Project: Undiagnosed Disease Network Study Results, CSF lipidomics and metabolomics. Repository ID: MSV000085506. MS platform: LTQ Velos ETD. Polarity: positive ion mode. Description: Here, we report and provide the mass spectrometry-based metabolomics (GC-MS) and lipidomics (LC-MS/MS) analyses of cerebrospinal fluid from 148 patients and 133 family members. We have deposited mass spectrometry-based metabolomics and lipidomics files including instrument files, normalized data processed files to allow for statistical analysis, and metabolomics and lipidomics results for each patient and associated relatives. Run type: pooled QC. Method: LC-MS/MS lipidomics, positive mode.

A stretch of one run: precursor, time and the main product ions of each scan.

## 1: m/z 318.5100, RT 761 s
97.0245 (12), 99.0214 (27), 108.1191 (11), 109.1293 (7), 127.1558 (38), 147.1642 (7), 157.2006 (60), 168.9052 (8), 189.0028 (8), 191.1868 (13), 207.1506 (27), 218.2427 (9), 243.2086 (13), 259.1278 (8), 260.2067 (8), 275.2708 (8), 299.9946 (28), 301.0190 (100)

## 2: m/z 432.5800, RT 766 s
132.0969 (5), 133.0721 (100), 321.0257 (5), 323.0424 (5), 358.3300 (21), 359.3740 (3), 371.9491 (15), 375.1355 (3), 397.1539 (4), 414.6803 (29), 415.3333 (48)

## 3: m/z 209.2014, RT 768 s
100.1289 (15), 113.1369 (9), 123.1337 (4), 125.1014 (3), 149.1313 (51), 151.0516 (12), 153.1257 (12), 163.1155 (8), 167.0037 (61), 177.0750 (5), 181.1465 (9), 182.2090 (43), 191.1205 (100)

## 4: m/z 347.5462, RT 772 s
235.1138 (4), 291.1024 (100), 292.1096 (10), 329.1873 (4), 330.1881 (3)

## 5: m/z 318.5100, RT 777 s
97.0830 (25), 99.1013 (23), 111.1342 (40), 125.1364 (9), 127.1423 (21), 143.0727 (18), 157.0038 (40), 165.1850 (12), 169.1505 (13), 191.1454 (12), 202.9364 (8), 237.2111 (8), 259.1885 (10), 260.1072 (8), 262.9882 (12), 283.2354 (14), 300.3040 (33), 301.1143 (100)

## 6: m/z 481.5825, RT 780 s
120.1387 (4), 121.1137 (25), 181.1501 (100), 448.7860 (20)

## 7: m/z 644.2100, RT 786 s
223.1706 (9), 225.0318 (4), 355.1051 (7), 356.1610 (7), 357.2037 (12), 371.1791 (15), 372.1579 (7), 373.1109 (18), 447.1957 (10), 459.3230 (4), 528.1206 (4), 559.0957 (5), 584.0212 (7), 593.8918 (9), 595.1569 (100), 609.0251 (14), 626.4446 (11), 627.5933 (33)

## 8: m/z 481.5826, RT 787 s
120.0811 (10), 121.0872 (81), 181.1085 (100), 182.1121 (3)

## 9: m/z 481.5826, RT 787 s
120.0884 (4), 121.0991 (25), 181.1385 (100), 182.1192 (3), 420.6647 (9), 463.5060 (3)

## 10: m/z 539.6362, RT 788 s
102.8981 (59), 123.0415 (97), 128.9537 (79), 129.0449 (62), 151.0097 (56), 151.0145 (55), 181.0829 (93), 223.0961 (100), 351.1749 (90), 409.2242 (92), 468.7311 (75)

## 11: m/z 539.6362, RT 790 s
293.1844 (18), 295.1293 (22), 337.1228 (20), 353.2335 (23), 409.3274 (21), 439.2759 (20), 451.3109 (22), 454.0240 (27), 455.0528 (39), 478.4597 (22), 479.2142 (73), 480.2109 (59), 481.3062 (89), 482.1491 (18), 495.0552 (23), 521.3748 (100), 522.3605 (84), 523.4053 (31)

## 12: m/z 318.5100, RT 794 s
99.0896 (21), 115.1374 (7), 123.1581 (4), 137.1147 (5), 143.1698 (5), 157.0023 (31), 165.1290 (6), 169.1288 (9), 183.0992 (6), 203.0943 (7), 213.2255 (4), 243.1173 (8), 257.8721 (5), 259.1469 (6), 261.1105 (5), 283.1980 (7), 300.1769 (17), 301.2184 (100)
